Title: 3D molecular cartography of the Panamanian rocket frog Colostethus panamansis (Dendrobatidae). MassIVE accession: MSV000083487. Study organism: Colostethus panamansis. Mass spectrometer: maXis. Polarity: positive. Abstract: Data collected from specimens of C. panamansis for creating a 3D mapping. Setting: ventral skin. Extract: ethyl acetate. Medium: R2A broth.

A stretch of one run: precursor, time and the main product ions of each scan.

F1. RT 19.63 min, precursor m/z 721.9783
102.0854:90 126.1440:54 127.0777:68 133.0979:57 143.1186:63 164.0251:135 167.0596:55 184.1892:55 191.0169:54 191.0435:64 235.1998:56 262.0642:57 277.2376:54 282.2753:57 301.2460:66 309.2648:56 321.2651:77 338.3607:55 341.2323:112 342.2422:68 351.2516:67 355.1824:73 357.2324:56 398.9977:71 410.2193:74 454.3383:88 483.2662:54 576.3500:57 577.5760:425 578.5764:425 579.5746:80 585.5300:100 606.8845:66 669.9277:72 683.5101:66 721.9702:999

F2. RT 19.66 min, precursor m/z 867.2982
103.0837:155 117.1000:42 123.1383:70 152.1290:53 193.0985:41 203.1524:55 204.0861:50 221.1257:60 229.1659:43 259.0493:46 268.0295:52 301.1966:41 317.0644:42 337.1366:53 338.2003:42 341.2322:40 390.1580:41 471.1133:49 522.5401:44 549.2588:41 549.5440:48 554.0591:999 555.0596:101 556.0576:83 583.3396:53 613.5314:44 642.0986:45 686.1490:90 721.9676:49 744.4617:56 773.6466:43 782.1827:45 850.2509:93 867.3058:190

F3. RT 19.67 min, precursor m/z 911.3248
147.1127:85 168.0735:83 184.1882:66 225.0582:60 239.1188:75 242.0918:62 264.8881:67 269.0069:66 281.0746:59 300.0839:92 301.0755:103 314.1438:61 321.1573:61 323.1707:64 330.1752:60 338.1651:59 345.0192:66 355.0962:225 356.1045:143 357.1053:68 359.0499:62 361.0808:74 371.0341:66 416.0750:61 429.1135:60 429.1436:98 431.1309:104 461.3954:62 554.0582:999 555.0624:103 699.3973:69 721.9727:59 722.4703:102 909.5435:119 909.7118:154 911.3257:195

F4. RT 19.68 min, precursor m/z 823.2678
103.0822:65 118.9997:57 125.1067:54 153.0698:62 190.0157:57 194.1263:49 197.0990:58 225.1260:56 230.0669:49 245.1133:59 245.2469:49 256.0440:50 274.0077:55 278.1378:50 279.1837:56 283.1838:54 330.2195:62 336.2368:57 371.2604:53 380.2496:50 401.3029:50 439.3028:54 453.2395:49 462.0585:57 462.1468:63 463.0888:49 553.9214:50 554.0602:999 555.0581:158 556.0547:60 568.2238:62 601.3126:48 701.4374:50 776.4731:58 802.0832:48 821.4648:65

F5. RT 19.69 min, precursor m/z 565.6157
113.0754:70 123.1345:56 139.0862:72 157.0102:75 164.1003:56 194.0947:65 209.0706:65 209.0937:61 209.1478:59 210.1995:68 237.0959:57 239.1493:97 279.1309:61 281.3242:129 282.3078:999 283.3080:98 284.3027:63 295.0414:59 297.9534:67 299.3333:175 300.3394:103 309.3528:71 310.3407:868 311.3447:120 312.9422:95 315.2216:73 320.1509:66 327.3400:88 327.3739:73 343.2058:72 389.1905:58 431.2400:57 473.2746:74 477.2619:65 503.2469:65 562.3987:82

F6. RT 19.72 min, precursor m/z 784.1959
97.1051:93 103.0855:67 126.0258:75 127.0980:59 135.0950:53 141.0670:98 155.0865:58 156.0851:57 159.0978:65 169.0971:120 185.0939:64 229.1209:53 230.1217:93 233.0502:60 233.0777:56 238.1274:59 240.1108:74 244.1479:65 251.1425:55 265.2637:62 317.1244:52 345.1861:65 369.2361:54 449.3745:63 454.3302:56 456.1317:53 460.1138:60 483.4091:65 505.2880:56 556.0598:95 557.2661:57 653.3526:88 740.4967:60 768.5684:57 781.5939:82 784.1891:999

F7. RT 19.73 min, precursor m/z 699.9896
131.1319:56 184.1859:158 185.1845:130 198.1146:86 205.1356:298 212.1829:444 213.1829:79 239.2597:128 242.1781:103 300.2185:136 314.2407:60 315.1983:81 315.2213:70 341.2408:959 342.2414:182 343.2534:58 351.2310:82 359.0663:67 369.2588:88 384.2804:57 426.3354:102 428.2919:96 454.3280:669 455.3315:111 479.2893:80 482.3225:74 497.3440:66 515.3190:57 561.5306:127 563.5568:999 567.4226:178 568.4297:133 593.3798:80 610.4116:202 695.4977:120 697.1335:179

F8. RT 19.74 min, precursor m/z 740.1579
109.1131:98 127.0522:84 164.0237:101 170.1140:83 191.1856:73 213.0872:77 242.1597:210 244.1658:72 249.1066:76 252.1605:70 275.2312:92 315.2601:70 326.0359:88 326.1346:79 351.2234:137 365.1613:81 370.9886:81 423.3140:72 565.6093:75 575.5627:111 577.5694:91 590.4010:80 597.5443:136 598.3513:79 625.6164:71 680.9216:71 695.5104:90 701.5499:83 706.6146:79 729.4562:83 736.5695:91 737.4207:86 737.4871:74 738.4867:82 738.5792:77 740.1589:999

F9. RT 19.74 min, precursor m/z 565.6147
102.0963:59 107.0618:62 133.0025:53 133.0990:58 137.1460:51 156.1113:55 169.1090:50 179.1160:51 191.1257:58 223.1258:49 237.1146:52 251.1456:52 254.1077:53 269.0199:61 281.3275:78 281.9647:54 282.3038:792 283.3085:236 291.2548:46 297.1596:48 299.3277:107 301.3200:54 303.1707:51 309.3504:117 310.3390:999 311.3409:180 313.9695:51 315.9728:71 327.3702:245 328.3859:95 360.3543:78 392.2819:47 411.1664:51 563.3367:47 563.4300:96 565.6138:120

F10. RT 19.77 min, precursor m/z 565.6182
97.0742:103 133.0012:140 161.1477:61 164.1646:63 165.1002:61 170.1060:74 173.0929:56 197.0977:108 201.1495:60 219.0466:67 229.0708:70 233.0669:55 233.1125:72 237.1344:102 251.1460:103 270.9729:68 281.3249:98 282.3063:999 283.3046:259 287.1519:73 299.3318:179 299.9534:57 309.3571:156 310.3395:768 311.3414:188 313.9692:102 320.0348:65 327.3636:178 328.3641:118 337.1611:57 337.9436:57 348.1193:89 477.2579:72 521.3076:61 525.2433:72 563.3652:73

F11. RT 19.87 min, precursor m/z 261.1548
127.0886:83 135.0902:60 140.0826:72 149.1138:78 155.1044:58 159.1078:50 160.1254:64 161.0702:56 162.1136:58 165.1859:102 174.1175:160 175.0092:54 184.1230:58 186.0665:84 193.1850:55 198.2040:72 200.1163:75 201.1400:71 203.0126:59 203.1763:54 214.1758:68 217.0643:85 252.1421:61 259.1438:66 261.1549:999

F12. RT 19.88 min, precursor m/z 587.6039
107.0943:45 123.0515:80 125.0335:57 127.1263:45 161.1025:61 165.1003:49 167.1287:47 177.1493:66 184.8995:49 200.8685:50 203.0877:79 225.1610:62 236.0236:43 251.1203:60 267.1441:43 272.0389:49 273.1748:62 273.9929:55 286.1479:63 292.1857:49 310.0379:47 313.3079:47 321.2978:48 323.1869:54 345.1183:47 418.2918:48 430.2372:47 457.0270:68 471.2175:48 477.0427:58 543.2806:74 558.0742:127 584.3416:43 585.5253:69 587.6020:999

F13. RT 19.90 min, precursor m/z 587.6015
101.0805:48 123.0457:58 134.1014:55 175.0498:62 183.0792:55 188.0837:49 201.1572:40 223.1245:42 229.0663:41 263.2385:45 266.1053:44 267.1367:41 282.3515:58 296.0681:41 299.1123:43 303.1140:48 305.2073:39 305.2697:96 306.2735:61 308.9566:47 313.2063:47 317.1451:55 321.1598:54 361.1663:44 363.2141:57 369.2239:47 371.3147:43 383.0540:43 384.2034:46 394.0105:45 467.1019:56 558.0859:58 585.3361:41 585.5214:45 585.6080:53 587.6008:999

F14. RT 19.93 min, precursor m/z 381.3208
99.0576:63 111.1224:48 112.0844:125 123.0943:50 123.1264:55 126.1015:81 151.1127:53 157.1474:125 165.0907:55 178.1026:77 179.1065:54 180.1178:87 184.1867:46 195.0714:55 206.0980:49 208.1335:46 209.0948:84 224.1263:44 225.1740:98 233.1067:49 234.1333:164 236.1466:145 248.1700:65 263.2017:59 275.0984:48 279.2003:55 291.1965:242 292.2022:60 306.2266:49 315.2318:53 319.2295:49 321.1454:48 336.2628:465 337.2574:72 379.2436:50 381.3215:999

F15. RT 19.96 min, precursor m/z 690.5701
97.1080:85 107.0941:85 135.0906:95 158.9836:70 173.0945:75 174.0636:71 178.1340:77 198.0728:76 215.1383:101 226.9626:70 231.0897:93 237.2400:76 239.0863:79 246.0058:97 265.1391:76 301.1696:74 313.3039:120 334.2449:69 348.1505:70 356.2531:79 377.2679:68 397.2437:71 428.2653:71 431.2724:69 431.9871:76 452.3098:68 529.1712:71 549.5379:999 550.5444:209 551.5228:91 551.5581:142 583.2005:82 585.5040:67 646.2365:81 656.4422:75 688.4922:80

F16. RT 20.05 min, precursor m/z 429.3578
95.0889:28 112.0880:24 118.9247:31 121.0750:23 147.1319:23 149.1484:23 153.0253:25 153.0461:33 158.9779:38 164.9235:31 178.9312:22 185.1390:23 192.0432:30 233.1035:24 257.1025:23 272.1520:27 292.2177:23 297.2326:23 299.1889:24 365.0196:22 367.2257:25 369.2505:22 370.0707:29 371.2782:25 373.1576:31 381.3129:22 382.2711:24 383.1997:26 385.1620:27 386.1353:23 409.2987:24 409.7312:23 413.1282:23 427.3353:167 427.3680:82 429.3593:999

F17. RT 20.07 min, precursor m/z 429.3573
132.9115:28 132.9945:42 137.0822:35 158.9775:65 162.0645:27 167.1288:82 168.9949:37 169.1414:32 172.1052:47 175.0508:42 189.0640:25 195.1296:38 205.0313:38 221.1879:32 225.0035:31 225.0361:37 226.9761:123 228.1183:43 229.0351:26 231.1006:30 249.1786:28 283.0493:28 284.0888:25 287.2072:26 292.2228:31 300.1823:26 309.1253:26 359.2719:30 369.0386:34 373.1924:38 386.2057:32 427.3435:187 429.3580:999

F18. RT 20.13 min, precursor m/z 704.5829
109.1113:72 155.0287:98 158.9757:370 159.9793:74 165.0087:89 176.0752:60 181.0067:65 181.0875:57 215.0121:73 217.1196:67 218.9361:64 225.0300:81 226.9730:999 227.9745:70 230.0529:58 239.2589:130 251.0529:71 251.2559:76 294.3043:77 294.9693:107 299.0782:61 305.0352:62 315.2293:66 356.1006:79 362.9626:190 374.8568:58 390.1269:70 403.2268:58 433.0550:75 435.3351:59 524.3605:66 548.9152:62 563.5541:432 564.5593:228 685.6150:60 687.1390:66

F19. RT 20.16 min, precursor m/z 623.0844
158.9786:245 212.9970:66 216.9416:311 218.9431:64 226.9717:343 282.9998:41 287.9801:63 289.9670:99 308.9682:45 331.9827:164 332.9854:44 333.9764:45 351.9910:72 353.9818:45 374.0022:53 392.0111:77 394.0106:115 414.0134:183 416.0100:138 456.0257:94 456.0738:51 476.0416:100 478.0255:242 479.0424:72 496.0463:53 540.0556:659 541.0672:100 542.0549:42 558.0187:43 558.0659:312 559.0741:70 602.0675:43 619.4688:47 620.4991:71 621.4741:76 623.0895:999

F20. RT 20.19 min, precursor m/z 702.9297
158.9793:241 226.9724:999 362.9569:148 430.9512:41 563.5541:196 564.5587:60

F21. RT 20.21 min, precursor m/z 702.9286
158.9789:211 226.9716:999 362.9605:140 430.9521:72 563.5563:163

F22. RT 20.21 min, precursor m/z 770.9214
158.9785:120 226.9717:999 294.9663:60 362.9593:247 430.9553:121

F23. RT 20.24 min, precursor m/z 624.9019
158.9785:130 216.9417:107 226.9712:191 478.0345:46 540.0562:90 622.0872:999 623.0887:165

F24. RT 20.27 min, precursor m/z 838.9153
158.9783:65 226.9715:999 227.9713:47 294.9638:120 362.9579:565 430.9533:330 498.9438:72 566.9408:50

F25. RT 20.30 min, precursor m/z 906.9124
158.9820:95 226.9716:999 227.9784:48 294.9683:99 362.9605:650 430.9518:595 431.9543:47 498.9522:183 566.9411:118 634.9411:57 770.9355:46

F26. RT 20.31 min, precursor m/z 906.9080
158.9778:53 226.9725:999 294.9634:93 362.9602:521 430.9556:440 431.9518:42 498.9488:98 566.9408:99 634.9403:77

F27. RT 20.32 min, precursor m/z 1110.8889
158.9780:97 164.0517:41 226.9717:747 227.0430:40 233.0027:42 242.9524:44 267.1790:46 294.9716:160 352.9406:58 362.9568:420 377.2665:47 378.9397:52 420.9360:121 430.9526:999 431.9614:132 432.9524:44 451.3002:46 498.9505:539 499.9548:51 500.9909:42 556.9240:62 566.9381:597 567.9370:94 568.9425:63 571.1796:51 608.9056:49 634.9385:284 702.9312:286 703.9427:79 732.9619:45 760.2444:51 770.9182:201 838.9020:59 844.0189:43 906.8868:66 962.6168:56

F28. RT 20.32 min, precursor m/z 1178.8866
148.9732:73 158.9781:192 200.9767:157 216.9457:86 218.9436:68 226.9715:999 239.0098:71 255.0858:67 352.9320:76 362.9606:399 424.1570:85 430.9554:676 431.9637:77 448.0498:71 498.9519:469 499.9541:89 517.3821:69 566.9437:780 634.9326:421 635.9362:69 636.9363:69 646.9927:75 676.9554:98 702.9293:614 703.9422:106 716.9656:83 720.9158:72 770.9261:504 771.0216:82 828.9072:86 838.8931:71 839.9499:95 906.9423:92 907.1511:69 967.9868:67 974.8770:69

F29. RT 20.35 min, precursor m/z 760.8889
132.9996:40 158.9769:132 177.1340:41 213.0000:41 214.7902:42 216.9431:466 218.9378:119 218.9716:40 226.9709:999 228.9761:59 231.9491:41 250.8980:40 283.0059:60 285.1485:41 336.9640:63 352.9256:238 354.9316:97 362.9550:77 420.9220:191 422.9215:44 430.9529:110 466.9252:44 472.9351:44 483.3214:50 513.2701:43 673.5957:42 675.5541:49 743.9633:44

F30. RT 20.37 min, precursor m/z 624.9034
158.9799:65 216.9446:93 226.9718:155 478.0367:43 540.0540:161 558.0714:60 622.0850:999 623.0879:223
